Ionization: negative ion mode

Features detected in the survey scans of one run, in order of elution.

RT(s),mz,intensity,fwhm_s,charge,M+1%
870,123.962,8.8e0,7,-,-
870,148.896,7.7e0,13,-,-
871,353.189,4.1e1,24,-,-
871,713.146,1.4e1,10,-,-
872,156.890,3.7e1,19,-,-
872,176.885,7.1e0,9,-,-
873,161.887,3.3e1,46,-,-
873,199.844,1.4e1,10,-,-
873,140.892,1.2e1,8,-,-
874,167.965,8.1e0,19,-,-
875,144.917,1.7e1,17,-,-
875,243.855,1.3e1,5,-,-
876,174.860,2.2e1,5,-,-
876,178.846,1.4e1,7,-,-
876,144.875,1.1e1,9,-,-
877,201.887,2.6e1,15,-,-
877,832.491,1.4e1,15,-,-
877,167.873,7.6e0,8,-,-
877,104.924,7.1e0,13,-,-
878,743.458,2.5e1,19,-,-
878,925.209,1.2e1,6,-,-
879,201.883,2.8e1,11,-,-
879,409.235,2.0e1,6,-,-
879,342.843,1.5e1,7,-,-
879,849.455,7.1e0,6,-,-
880,127.925,9.8e0,9,-,-
881,178.834,1.2e1,8,-,-
881,178.880,9.1e0,8,-,-
883,142.884,1.6e1,13,-,-
883,655.403,1.4e1,6,-,-
884,184.888,1.8e1,8,-,-
884,234.858,1.1e1,6,-,-
884,280.852,1.1e1,9,-,-
885,832.481,1.2e1,7,-,-
885,126.901,1.0e1,15,-,-
886,144.884,2.1e1,12,-,-
886,146.890,1.7e1,9,-,-
886,102.962,1.3e1,20,-,-
887,485.257,2.1e1,6,-,-
887,176.850,1.9e1,27,-,-
